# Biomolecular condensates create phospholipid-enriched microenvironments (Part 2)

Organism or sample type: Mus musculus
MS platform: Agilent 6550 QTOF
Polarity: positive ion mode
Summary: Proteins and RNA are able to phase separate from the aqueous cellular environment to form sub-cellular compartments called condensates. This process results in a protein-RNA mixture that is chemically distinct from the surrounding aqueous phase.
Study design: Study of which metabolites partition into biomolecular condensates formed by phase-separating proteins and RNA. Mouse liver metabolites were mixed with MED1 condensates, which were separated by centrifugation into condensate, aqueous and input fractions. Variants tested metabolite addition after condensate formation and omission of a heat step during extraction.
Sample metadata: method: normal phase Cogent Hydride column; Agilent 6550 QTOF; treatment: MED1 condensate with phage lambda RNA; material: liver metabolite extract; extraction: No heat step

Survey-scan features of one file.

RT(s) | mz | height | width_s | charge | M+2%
8 | 143.1 | 2.3e3 | 16 | - | -
8 | 331.3 | 8.4e2 | 6 | - | -
9 | 189.1 | 5.9e2 | 5 | - | -
10 | 157.1 | 2.8e3 | 9 | - | -
10 | 141.1 | 2.5e3 | 6 | - | -
10 | 293.2 | 1.6e3 | 4 | - | -
10 | 223.2 | 1.4e3 | 7 | - | -
10 | 317.2 | 8.8e2 | 8 | - | -
10 | 238.1 | 6.7e2 | 6 | - | -
10 | 303.2 | 6.3e2 | 4 | - | -
11 | 199.2 | 6.1e3 | 10 | - | -
11 | 264.2 | 1.9e3 | 6 | - | -
11 | 421.4 | 9.2e2 | 6 | - | -
11 | 263.2 | 8.6e2 | 6 | - | -
11 | 424.4 | 6.7e2 | 6 | - | -
11 | 193.2 | 6.2e2 | 4 | - | -
12 | 281.2 | 2.5e3 | 18 | - | -
12 | 340.3 | 1.1e3 | 21 | - | -
12 | 354.3 | 9.6e2 | 16 | - | -
12 | 151.1 | 8.5e2 | 6 | - | -
12 | 427.4 | 8.1e2 | 7 | - | -
12 | 254.2 | 8.0e2 | 23 | - | -
12 | 318.3 | 7.9e2 | 6 | - | -
13 | 371.3 | 2.8e3 | 8 | - | -
13 | 567.5 | 6.3e2 | 8 | - | -
14 | 346.3 | 1.0e3 | 9 | - | -
14 | 200.2 | 1.0e3 | 14 | - | -
14 | 410.4 | 9.4e2 | 11 | - | -
14 | 393.3 | 6.8e2 | 11 | - | -
14 | 253.3 | 6.5e2 | 7 | - | -
15 | 207.2 | 1.1e3 | 22 | - | -
15 | 147.1 | 1.1e3 | 8 | - | -
15 | 451.4 | 1.0e3 | 24 | - | -
15 | 580.6 | 9.6e2 | 22 | - | -
15 | 347.3 | 8.5e2 | 10 | - | -
15 | 277.2 | 8.2e2 | 7 | - | -
15 | 359.3 | 7.8e2 | 13 | - | -
15 | 401.3 | 7.7e2 | 8 | - | -
15 | 194.1 | 7.6e2 | 20 | - | -
15 | 301.3 | 7.5e2 | 10 | - | -
15 | 276.2 | 6.4e2 | 10 | - | -
15 | 596.5 | 6.3e2 | 8 | - | -
16 | 211.2 | 2.7e3 | 19 | - | -
16 | 225.2 | 1.0e3 | 9 | - | -
16 | 438.4 | 5.8e2 | 16 | - | -
17 | 158.2 | 4.1e3 | 13 | - | -
17 | 195.1 | 2.5e3 | 3 | - | -
17 | 251.2 | 2.0e3 | 10 | - | -
17 | 125.1 | 1.8e3 | 14 | - | -
17 | 312.3 | 1.4e3 | 10 | - | -
17 | 135.1 | 1.3e3 | 13 | - | -
17 | 326.3 | 1.1e3 | 23 | - | -
17 | 379.4 | 1.0e3 | 20 | - | -
17 | 366.4 | 9.2e2 | 15 | - | -
17 | 288.3 | 9.1e2 | 7 | - | -
17 | 306.2 | 9.0e2 | 8 | - | -
17 | 226.2 | 8.0e2 | 5 | - | -
17 | 166.1 | 7.7e2 | 11 | - | -
17 | 296.3 | 6.5e2 | 10 | - | -
17 | 252.2 | 6.2e2 | 9 | - | -
18 | 309.3 | 2.7e3 | 7 | - | -
18 | 388.3 | 1.2e3 | 14 | - | -
18 | 200.2 | 1.1e3 | 16 | - | -
18 | 307.3 | 1.1e3 | 11 | - | -
18 | 192.1 | 9.7e2 | 4 | - | -
18 | 188.2 | 8.6e2 | 5 | - | -
18 | 170.1 | 8.2e2 | 6 | - | -
18 | 372.3 | 7.9e2 | 5 | - | -
18 | 784.5 | 7.7e2 | 22 | - | -
18 | 220.2 | 7.6e2 | 7 | - | -
18 | 303.2 | 6.8e2 | 10 | - | -
18 | 198.2 | 6.7e2 | 5 | - | -
19 | 337.3 | 1.6e3 | 20 | - | -
19 | 413.4 | 1.3e3 | 21 | - | -
19 | 554.5 | 8.6e2 | 7 | - | -
19 | 521.5 | 7.4e2 | 14 | - | -
19 | 100.1 | 6.9e2 | 7 | - | -
20 | 368.3 | 8.5e2 | 5 | - | -
21 | 95.1 | 3.3e3 | 16 | - | -
21 | 372.3 | 2.7e3 | 14 | 1 | -
21 | 270.2 | 2.0e3 | 8 | - | -
21 | 107.1 | 1.1e3 | 23 | - | -
21 | 235.2 | 9.5e2 | 13 | - | -
21 | 430.4 | 9.1e2 | 17 | - | -
21 | 467.4 | 8.7e2 | 11 | - | -
21 | 445.3 | 8.6e2 | 26 | - | -
21 | 429.4 | 8.2e2 | 13 | - | -
21 | 465.5 | 7.4e2 | 4 | - | -
21 | 525.5 | 7.2e2 | 11 | - | -
21 | 433.3 | 6.8e2 | 6 | - | -
21 | 333.3 | 6.7e2 | 9 | - | -
21 | 466.5 | 6.5e2 | 4 | - | -
21 | 542.5 | 6.5e2 | 8 | - | -
21 | 289.2 | 6.3e2 | 12 | - | -
21 | 449.4 | 5.7e2 | 6 | - | -
22 | 223.2 | 1.4e3 | 4 | - | -
22 | 210.1 | 1.1e3 | 14 | - | -
22 | 193.2 | 1.0e3 | 8 | - | -
22 | 419.3 | 8.2e2 | 9 | - | -
22 | 226.2 | 7.3e2 | 7 | - | -
23 | 468.5 | 1.4e3 | 15 | - | -
23 | 332.3 | 1.0e3 | 13 | - | -
23 | 495.5 | 8.7e2 | 14 | - | -
23 | 196.1 | 8.3e2 | 7 | - | -
23 | 404.3 | 6.2e2 | 6 | - | -
24 | 255.2 | 4.9e3 | 4 | - | -
24 | 158.2 | 4.7e3 | 11 | - | -
24 | 111.1 | 2.3e3 | 15 | - | -
24 | 143.1 | 1.6e3 | 4 | - | -
24 | 368.3 | 1.2e3 | 14 | - | -
24 | 553.5 | 9.9e2 | 11 | - | -
24 | 455.4 | 9.7e2 | 11 | - | -
24 | 361.3 | 8.7e2 | 13 | - | -
24 | 277.2 | 8.5e2 | 8 | - | -
24 | 410.4 | 8.2e2 | 7 | - | -
24 | 149.1 | 7.8e2 | 8 | - | -
24 | 119.1 | 7.8e2 | 8 | - | -
24 | 310.2 | 6.8e2 | 6 | - | -
25 | 325.3 | 2.9e3 | 4 | - | -
25 | 246.2 | 2.0e3 | 17 | - | -
25 | 437.4 | 1.1e3 | 20 | - | -
25 | 483.5 | 1.1e3 | 11 | - | -
25 | 472.4 | 1.1e3 | 18 | - | -
25 | 453.4 | 9.6e2 | 7 | - | -
25 | 292.2 | 9.2e2 | 23 | - | -
25 | 396.4 | 8.9e2 | 11 | - | -
25 | 421.4 | 7.9e2 | 14 | - | -
25 | 335.3 | 7.8e2 | 14 | - | -
25 | 375.3 | 7.6e2 | 24 | - | -
25 | 556.5 | 7.0e2 | 9 | - | -
26 | 178.1 | 1.4e3 | 8 | - | -
26 | 486.4 | 9.4e2 | 12 | - | -
26 | 307.3 | 9.3e2 | 11 | - | -
26 | 170.1 | 9.1e2 | 15 | - | -
26 | 333.3 | 6.2e2 | 6 | - | -
27 | 371.3 | 3.1e3 | 9 | - | -
27 | 149.1 | 1.3e3 | 24 | - | -
27 | 357.3 | 1.1e3 | 12 | - | -
27 | 81.1 | 9.3e2 | 6 | - | -
27 | 249.2 | 8.8e2 | 20 | - | -
27 | 444.4 | 8.6e2 | 10 | - | -
27 | 461.3 | 8.5e2 | 8 | - | -
27 | 493.5 | 7.5e2 | 6 | - | -
27 | 405.3 | 6.9e2 | 8 | - | -
27 | 389.3 | 6.6e2 | 12 | - | -
28 | 281.3 | 1.5e3 | 8 | - | -
28 | 524.5 | 9.3e2 | 10 | - | -
28 | 165.1 | 8.9e2 | 7 | - | -
28 | 459.3 | 8.8e2 | 18 | - | -
28 | 608.6 | 6.5e2 | 11 | - | -
29 | 524.5 | 1.6e3 | 18 | - | -
29 | 218.2 | 1.2e3 | 22 | - | -
29 | 442.4 | 1.2e3 | 16 | - | -
29 | 486.4 | 7.7e2 | 12 | - | -
30 | 372.3 | 2.7e3 | 7 | - | -
30 | 388.3 | 1.3e3 | 4 | - | -
30 | 179.1 | 1.0e3 | 9 | - | -
30 | 181.2 | 1.0e3 | 13 | - | -
30 | 385.4 | 9.7e2 | 14 | - | -
30 | 479.4 | 9.5e2 | 12 | - | -
30 | 436.3 | 9.0e2 | 14 | - | -
30 | 387.3 | 7.8e2 | 19 | - | -
30 | 250.2 | 6.3e2 | 7 | - | -
30 | 465.5 | 6.2e2 | 8 | - | -
31 | 510.5 | 9.2e2 | 9 | - | -
31 | 396.4 | 8.9e2 | 8 | - | -
31 | 382.4 | 8.9e2 | 8 | - | -
32 | 111.1 | 1.8e3 | 6 | - | -
32 | 694.1 | 1.1e3 | 17 | - | -
32 | 225.2 | 8.4e2 | 7 | - | -
36 | 363.3 | 3.5e4 | 4 | - | -
36 | 311.2 | 3.3e4 | 13 | - | -
36 | 339.3 | 3.2e4 | 4 | - | -
36 | 353.3 | 3.2e4 | 10 | - | -
36 | 325.2 | 3.1e4 | 44 | - | -
36 | 283.2 | 3.1e4 | 43 | - | -
36 | 145.0 | 3.0e4 | 4 | - | -
36 | 118.1 | 2.7e4 | 19 | - | -
36 | 400.3 | 2.3e4 | 43 | 1 | -
36 | 127.1 | 2.0e4 | 6 | - | -
36 | 302.2 | 1.5e4 | 10 | - | -
36 | 147.1 | 1.1e4 | 11 | - | -
36 | 983.1 | 1.0e4 | 8 | - | -
37 | 327.2 | 3.4e4 | 4 | - | -
37 | 633.1 | 3.4e4 | 6 | 1 | -
37 | 437.1 | 3.4e4 | 14 | - | -
37 | 675.1 | 3.3e4 | 5 | 1 | -
37 | 367.3 | 3.0e4 | 16 | - | -
37 | 377.1 | 2.7e4 | 13 | - | -
37 | 353.9 | 2.5e4 | 8 | - | -
37 | 300.2 | 2.5e4 | 12 | - | -
37 | 316.2 | 2.4e4 | 4 | - | -
37 | 187.1 | 2.4e4 | 8 | - | -
37 | 181.1 | 2.3e4 | 5 | - | -
37 | 384.0 | 2.2e4 | 16 | - | -
37 | 302.0 | 2.2e4 | 8 | - | -
37 | 671.1 | 2.1e4 | 9 | - | -
37 | 109.1 | 1.9e4 | 5 | - | -
37 | 385.3 | 1.8e4 | 18 | - | -
37 | 147.1 | 1.8e4 | 9 | - | -
